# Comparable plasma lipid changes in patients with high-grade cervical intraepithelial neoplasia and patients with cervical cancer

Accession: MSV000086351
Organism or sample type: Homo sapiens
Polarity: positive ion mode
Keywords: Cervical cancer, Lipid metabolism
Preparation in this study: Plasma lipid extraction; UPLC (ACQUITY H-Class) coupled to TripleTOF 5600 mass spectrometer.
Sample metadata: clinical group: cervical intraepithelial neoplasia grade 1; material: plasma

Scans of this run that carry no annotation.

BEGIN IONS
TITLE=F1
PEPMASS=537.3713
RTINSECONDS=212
281.0516 80
282.0450 39
371.1013 61
504.1253 39
520.1310 100
520.1406 61
520.1600 41
537.3656 80
537.3754 100
END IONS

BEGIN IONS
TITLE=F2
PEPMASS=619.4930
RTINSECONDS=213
173.1013 4
557.8743 4
559.2367 4
559.6845 4
566.8470 4
575.1964 9
575.8268 9
619.4861 100
619.4931 52
619.5001 57
END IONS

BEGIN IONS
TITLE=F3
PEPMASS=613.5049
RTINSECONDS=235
175.0907 5
315.2544 10
546.3522 10
596.4812 15
613.5059 100
END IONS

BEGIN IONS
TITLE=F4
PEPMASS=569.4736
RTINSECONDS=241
466.2358 11
507.8689 11
525.9048 11
534.4543 11
552.4539 16
552.4639 45
569.4662 50
569.4730 55
569.4797 100
END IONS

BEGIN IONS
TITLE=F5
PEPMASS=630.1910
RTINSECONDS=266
241.0719 20
243.0745 20
299.0853 20
371.0880 20
371.1017 30
372.0958 30
373.0939 90
373.1076 60
613.1793 20
630.1907 100
END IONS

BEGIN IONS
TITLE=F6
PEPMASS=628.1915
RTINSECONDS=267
223.0564 7
241.0724 7
371.0942 19
371.0997 36
371.1051 28
371.1160 17
445.1114 7
628.1824 100
628.1895 61
628.2001 54
END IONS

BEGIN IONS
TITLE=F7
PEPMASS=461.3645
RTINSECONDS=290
318.1911 11
444.3243 11
445.1169 11
452.8318 11
452.8468 45
452.8528 39
461.3653 100
461.3713 67
END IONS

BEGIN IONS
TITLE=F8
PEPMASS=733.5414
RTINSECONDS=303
89.0562 4
459.2035 4
583.8592 4
648.7006 4
658.8085 4
667.5372 4
671.7491 4
673.3210 4
733.5374 64
733.5488 100
END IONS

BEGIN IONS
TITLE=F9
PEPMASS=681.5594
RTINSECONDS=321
681.4828 55
681.4938 65
681.5012 81
681.5123 45
681.5344 41
681.5491 100
681.5602 65
681.5713 50
681.9845 55
681.9993 55
END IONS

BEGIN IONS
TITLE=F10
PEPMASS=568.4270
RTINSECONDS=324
85.0411 5
551.4426 10
551.4559 21
568.4194 100
568.4261 58
END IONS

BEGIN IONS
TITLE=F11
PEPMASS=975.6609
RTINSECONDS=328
59.0599 5
868.2014 5
893.0219 5
893.4736 5
894.0523 5
903.6765 5
944.4155 11
975.6497 100
975.6629 72
975.6718 88
END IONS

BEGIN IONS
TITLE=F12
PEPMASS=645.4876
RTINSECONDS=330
184.0682 7
643.4836 7
645.4814 100
645.4886 94
END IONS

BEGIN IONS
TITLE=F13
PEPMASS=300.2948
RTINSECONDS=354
89.0627 9
133.0827 13
177.1192 9
265.2082 9
283.1617 39
283.1689 61
283.1760 100
283.1808 35
283.2568 13
END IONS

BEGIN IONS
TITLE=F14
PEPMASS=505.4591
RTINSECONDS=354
59.0588 10
59.0675 10
496.8717 20
505.4528 100
505.4592 75
END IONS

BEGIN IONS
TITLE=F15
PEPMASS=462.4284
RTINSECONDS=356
341.0121 42
429.0784 21
429.0871 21
429.0930 21
445.0995 21
445.1144 100
445.1234 69
445.1293 47
453.8461 16
462.4316 16
END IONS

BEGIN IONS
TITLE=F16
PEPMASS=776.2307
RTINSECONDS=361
355.0626 9
371.0964 19
445.1049 19
741.1733 9
776.2198 75
776.2316 100
END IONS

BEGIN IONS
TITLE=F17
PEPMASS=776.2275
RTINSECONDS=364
355.0687 4
371.0999 6
371.1108 8
445.1207 8
741.1785 8
776.2212 100
776.2291 60
END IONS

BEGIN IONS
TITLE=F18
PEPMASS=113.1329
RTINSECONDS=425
67.0728 100
69.0332 100
71.9536 100
72.0435 100
84.0809 100
84.0874 100
84.9903 100
84.9981 100
97.0784 100
END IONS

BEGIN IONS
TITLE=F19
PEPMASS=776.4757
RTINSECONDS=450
386.3045 5
675.5327 10
714.5093 15
776.4659 100
776.4778 60
776.4857 65
END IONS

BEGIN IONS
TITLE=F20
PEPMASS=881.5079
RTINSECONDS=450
603.4905 4
850.4610 7
881.5018 65
881.5144 100
END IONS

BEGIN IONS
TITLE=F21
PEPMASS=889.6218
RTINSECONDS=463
827.5096 11
831.5342 39
831.5464 56
831.5546 61
831.5668 100
831.5750 50
831.5872 50
889.6193 79
END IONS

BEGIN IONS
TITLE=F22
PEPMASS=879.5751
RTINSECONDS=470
602.5002 25
602.5106 34
602.5175 34
602.5280 38
862.5372 38
862.5538 38
862.5745 25
879.5670 73
879.5838 100
END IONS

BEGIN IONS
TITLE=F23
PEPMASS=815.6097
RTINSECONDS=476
756.5692 15
757.5176 30
757.5371 86
757.5488 57
757.5604 64
757.5760 26
757.5838 26
815.5985 100
815.6146 96
END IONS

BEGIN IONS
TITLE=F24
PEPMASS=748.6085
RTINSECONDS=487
689.5615 9
690.5265 14
690.5377 48
690.5488 71
690.5599 100
690.5674 62
690.5897 29
748.6045 38
748.6161 62
END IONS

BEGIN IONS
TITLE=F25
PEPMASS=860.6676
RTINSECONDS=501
782.5817 15
802.6011 12
802.6211 22
860.6618 100
860.6783 79
END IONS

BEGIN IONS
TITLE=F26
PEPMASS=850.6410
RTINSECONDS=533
792.5576 47
792.5775 57
792.5895 81
792.5974 66
792.6173 23
850.6353 85
850.6435 100
850.6517 95
END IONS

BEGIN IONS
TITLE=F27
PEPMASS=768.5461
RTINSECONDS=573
627.5186 20
627.5328 20
758.5664 10
759.5513 15
759.5591 20
760.5601 25
760.6030 20
768.5375 100
768.5532 85
END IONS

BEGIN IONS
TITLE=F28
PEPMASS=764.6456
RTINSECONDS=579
706.5694 33
706.5769 33
706.5920 100
706.6182 29
764.6481 50
764.6559 42
END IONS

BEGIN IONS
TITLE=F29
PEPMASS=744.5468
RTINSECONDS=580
309.1828 6
744.5543 100
END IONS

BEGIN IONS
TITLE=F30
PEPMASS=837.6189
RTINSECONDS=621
86.0997 3
750.5458 7
837.6149 93
837.6230 100
END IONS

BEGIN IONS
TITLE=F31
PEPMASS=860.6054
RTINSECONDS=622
773.5648 23
860.5959 58
860.6124 100
END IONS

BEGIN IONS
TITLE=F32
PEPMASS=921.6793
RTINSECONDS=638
834.5609 25
834.5813 60
834.5977 85
834.6058 94
834.6180 55
834.6262 44
863.6344 29
921.6698 75
921.6783 100
921.6912 70
END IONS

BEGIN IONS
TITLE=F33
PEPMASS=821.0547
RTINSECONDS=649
762.5696 66
762.5774 88
762.5852 100
762.5930 99
762.6125 55
763.5922 96
763.6000 69
763.6117 51
821.0507 47
END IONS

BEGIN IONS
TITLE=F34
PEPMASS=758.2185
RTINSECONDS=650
732.5972 100
758.2177 100
END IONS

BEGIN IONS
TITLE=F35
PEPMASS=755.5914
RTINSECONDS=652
184.0703 3
732.5815 10
732.6006 22
732.6121 19
755.5818 100
755.6013 51
END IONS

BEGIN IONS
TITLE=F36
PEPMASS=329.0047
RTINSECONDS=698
98.9823 16
98.9879 9
174.9877 16
174.9915 28
174.9971 9
251.0023 22
252.9895 22
252.9962 28
328.9999 56
329.0051 100
END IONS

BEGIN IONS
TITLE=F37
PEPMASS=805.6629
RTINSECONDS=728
746.5945 22
747.5677 17
747.5948 77
747.6025 100
747.6102 56
747.6179 77
747.6295 55
805.6578 73
END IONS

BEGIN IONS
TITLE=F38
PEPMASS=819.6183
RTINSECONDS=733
796.6042 11
796.6242 18
819.6139 100
819.6220 90
END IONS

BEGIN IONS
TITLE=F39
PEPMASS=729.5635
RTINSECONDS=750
337.2520 4
340.2867 7
447.3194 4
463.3094 4
566.5110 4
588.5292 11
729.5600 100
END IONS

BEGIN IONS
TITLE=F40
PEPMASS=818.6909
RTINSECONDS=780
760.5975 12
760.6092 30
760.6287 68
760.6404 100
760.6482 56
760.6638 31
818.6810 59
818.6890 61
END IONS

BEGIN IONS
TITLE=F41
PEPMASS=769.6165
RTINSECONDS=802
628.6102 17
726.1408 11
769.6164 100
END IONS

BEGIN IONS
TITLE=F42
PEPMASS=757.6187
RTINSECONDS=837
616.5781 16
757.6108 100
END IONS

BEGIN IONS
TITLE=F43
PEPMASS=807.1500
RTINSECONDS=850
807.1087 37
807.1168 55
807.1288 85
807.1409 85
807.1529 100
807.1609 49
807.6065 25
807.6186 22
807.6306 40
807.6427 54
END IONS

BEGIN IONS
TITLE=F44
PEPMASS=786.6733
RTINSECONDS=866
624.6243 24
624.6348 30
786.6622 100
786.6741 68
786.6820 80
END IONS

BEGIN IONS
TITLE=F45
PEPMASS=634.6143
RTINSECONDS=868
616.5699 31
616.5804 42
616.5874 69
616.5944 74
616.6014 100
616.6155 47
634.6170 86
END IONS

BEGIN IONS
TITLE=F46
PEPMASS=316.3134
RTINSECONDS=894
59.0630 11
216.1215 11
256.9619 28
272.0085 11
299.2535 11
299.2926 39
299.2999 50
316.3105 55
316.3180 100
END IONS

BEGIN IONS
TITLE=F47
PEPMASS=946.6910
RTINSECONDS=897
946.6639 59
946.6813 80
946.6901 70
946.7031 80
946.7118 100
946.7249 49
946.7466 45
946.7552 30
946.7726 26
946.7814 20
END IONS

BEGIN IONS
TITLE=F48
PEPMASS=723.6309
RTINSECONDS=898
723.6063 50
723.6215 72
723.6291 65
723.6367 83
723.6443 68
723.6557 85
723.6937 100
723.7051 49
723.7165 55
723.7279 43
END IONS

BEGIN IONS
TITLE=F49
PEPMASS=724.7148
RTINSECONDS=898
724.6218 48
724.6370 100
724.6445 54
724.6559 43
724.6674 31
724.6788 19
724.7054 36
724.7130 22
724.7244 22
724.7321 28
END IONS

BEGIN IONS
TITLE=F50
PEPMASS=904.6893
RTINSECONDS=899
840.7203 9
904.6784 100
904.6954 63
END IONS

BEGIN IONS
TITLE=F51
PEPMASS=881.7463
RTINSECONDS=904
881.6539 25
881.6875 25
881.7001 57
881.7169 100
881.7253 78
881.7336 96
881.7462 77
881.7546 82
881.7630 52
881.7756 30
END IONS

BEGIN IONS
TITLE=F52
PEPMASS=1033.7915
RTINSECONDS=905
1000.7850 6
1033.7887 100
1033.8024 75
END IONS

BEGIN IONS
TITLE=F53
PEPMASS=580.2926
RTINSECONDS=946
301.1338 75
301.1387 95
301.1436 100
302.1276 20
302.1399 75
302.1448 90
580.2967 96
END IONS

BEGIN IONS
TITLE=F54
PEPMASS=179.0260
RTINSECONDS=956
120.9742 53
120.9804 69
137.9975 53
138.0041 53
161.9981 38
179.0235 53
179.0272 100
END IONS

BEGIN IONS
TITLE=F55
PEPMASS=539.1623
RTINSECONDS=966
539.1455 37
539.1520 74
539.1586 100
539.1685 74
539.3391 44
539.3588 44
539.3752 37
539.3850 33
539.3915 44
539.4047 37
END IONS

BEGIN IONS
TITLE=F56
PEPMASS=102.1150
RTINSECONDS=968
58.0695 23
60.0466 100
60.0849 88
74.0966 40
74.0990 44
END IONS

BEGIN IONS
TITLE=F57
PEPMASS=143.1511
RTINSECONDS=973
59.0641 10
82.9973 10
84.0781 15
84.0846 20
101.0691 10
101.1075 15
101.1103 35
102.0930 15
143.1515 100
143.1549 100
END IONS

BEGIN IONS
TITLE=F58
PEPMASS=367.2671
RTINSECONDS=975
88.1090 72
88.1130 100
88.1170 61
88.1210 28
89.1118 27
89.1185 44
367.2632 76
367.2687 87
END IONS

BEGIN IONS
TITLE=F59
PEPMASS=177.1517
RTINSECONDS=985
59.0523 40
59.0621 12
101.0977 20
101.1005 16
117.0867 12
135.9734 8
149.0173 8
149.0225 16
159.1335 8
177.1492 100
END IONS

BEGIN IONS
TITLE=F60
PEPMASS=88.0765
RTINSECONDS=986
88.1104 17
88.1117 48
88.1131 100
88.1144 89
88.1157 39
END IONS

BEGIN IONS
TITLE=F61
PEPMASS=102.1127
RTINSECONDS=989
58.0693 24
58.0747 13
60.0476 86
60.0837 100
72.0817 12
74.0977 38
74.1001 36
END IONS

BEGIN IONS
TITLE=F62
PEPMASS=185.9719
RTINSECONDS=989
84.0794 14
125.9520 29
127.0883 24
143.9591 29
143.9625 38
167.9592 34
185.9706 100
END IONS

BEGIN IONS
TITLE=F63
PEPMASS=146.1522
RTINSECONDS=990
58.0748 4
70.0404 4
72.0794 4
76.0442 4
86.0590 4
86.0943 4
87.0883 4
128.0810 8
146.1509 100
146.1543 68
END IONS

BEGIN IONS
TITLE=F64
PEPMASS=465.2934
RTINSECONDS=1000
181.0215 17
301.1391 17
405.2212 17
407.2345 11
448.1088 17
448.1177 39
465.2915 100
END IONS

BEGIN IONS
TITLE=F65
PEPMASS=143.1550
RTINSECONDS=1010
58.0662 4
59.0653 7
84.0821 15
101.1076 26
101.1104 15
102.0916 11
143.1534 100
END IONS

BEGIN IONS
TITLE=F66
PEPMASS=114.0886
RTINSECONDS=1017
68.0507 8
68.8889 8
69.0062 8
69.0438 8
69.0696 8
70.0370 8
72.0592 8
72.0843 8
79.0627 8
114.0883 100
END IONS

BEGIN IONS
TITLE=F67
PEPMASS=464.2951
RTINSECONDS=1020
431.0905 48
447.1040 72
447.1159 100
447.1339 48
464.2920 76
464.2981 100
END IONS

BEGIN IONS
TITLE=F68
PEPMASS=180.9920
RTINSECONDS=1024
120.9726 13
122.9731 35
139.9947 43
163.9949 17
180.9893 35
180.9931 100
END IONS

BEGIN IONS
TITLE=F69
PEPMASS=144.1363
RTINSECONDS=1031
59.0684 8
60.0464 12
74.0989 8
84.9978 8
102.0858 12
102.0887 12
102.0915 12
102.1287 8
144.1354 100
END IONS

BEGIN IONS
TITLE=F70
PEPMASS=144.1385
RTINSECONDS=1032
59.0654 10
60.0456 16
85.0867 16
102.0875 21
102.0932 31
126.0220 10
144.1407 100
END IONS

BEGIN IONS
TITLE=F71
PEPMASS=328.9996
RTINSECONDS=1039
98.9839 29
174.9881 29
174.9918 36
174.9974 36
225.0359 22
250.9961 43
251.0050 29
252.9900 29
252.9989 64
328.9955 100
END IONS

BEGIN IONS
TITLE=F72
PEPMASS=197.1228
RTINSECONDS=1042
82.0261 32
113.0271 32
113.0346 48
138.9006 32
155.0768 48
155.0804 100
197.1219 100
END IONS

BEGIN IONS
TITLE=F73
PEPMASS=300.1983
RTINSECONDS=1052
89.0625 12
89.0719 8
133.0826 8
177.1078 15
242.0404 12
283.1713 100
283.1831 50
294.8853 4
300.1958 27
END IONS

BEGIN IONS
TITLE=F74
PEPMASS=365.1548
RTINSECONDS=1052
59.0586 5
365.1517 100
END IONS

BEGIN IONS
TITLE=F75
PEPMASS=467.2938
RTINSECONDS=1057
409.2440 12
467.2925 100
467.2987 87
END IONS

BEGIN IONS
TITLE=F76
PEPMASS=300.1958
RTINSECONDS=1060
89.0574 9
89.0641 14
133.0860 14
177.1137 9
182.0267 9
283.1642 14
283.1690 45
283.1761 100
283.1833 45
300.1984 45
END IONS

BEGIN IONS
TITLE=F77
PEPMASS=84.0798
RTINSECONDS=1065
56.0609 5
57.0715 5
84.0771 70
84.0809 100
END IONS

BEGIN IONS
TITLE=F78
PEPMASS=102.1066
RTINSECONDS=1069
58.0682 21
60.0476 100
60.0870 78
72.0829 9
74.0977 42
74.1001 34
END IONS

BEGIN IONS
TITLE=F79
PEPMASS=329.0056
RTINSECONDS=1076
98.9836 13
174.9858 20
174.9896 20
174.9952 17
176.9857 13
251.0001 17
252.9940 30
253.0007 20
329.0052 100
329.0104 60
END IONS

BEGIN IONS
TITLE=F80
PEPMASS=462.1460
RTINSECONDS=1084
341.0143 42
341.0247 21
429.0925 42
429.0984 21
445.1050 26
445.1109 100
445.1229 69
445.1288 58
462.1425 90
462.1486 84
END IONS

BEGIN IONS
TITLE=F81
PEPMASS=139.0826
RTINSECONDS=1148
69.0390 32
69.0766 32
81.0677 32
81.9594 32
81.9709 32
97.0728 64
97.0770 100
97.9895 64
97.9965 64
139.0818 64
END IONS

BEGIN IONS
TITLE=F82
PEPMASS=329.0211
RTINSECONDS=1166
98.9821 34
98.9892 34
174.9875 77
174.9913 77
174.9950 89
176.9855 55
251.0020 55
252.9869 55
253.0004 100
329.0201 57
END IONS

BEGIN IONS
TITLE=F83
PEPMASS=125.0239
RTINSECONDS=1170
83.0001 22
83.0619 33
83.9968 33
84.0045 44
125.0216 78
125.0247 100
END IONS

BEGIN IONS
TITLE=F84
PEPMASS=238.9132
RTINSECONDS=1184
84.0797 100
89.0655 65
133.0796 100
155.0432 65
155.0908 65
197.0900 100
222.1541 32
238.9098 100
END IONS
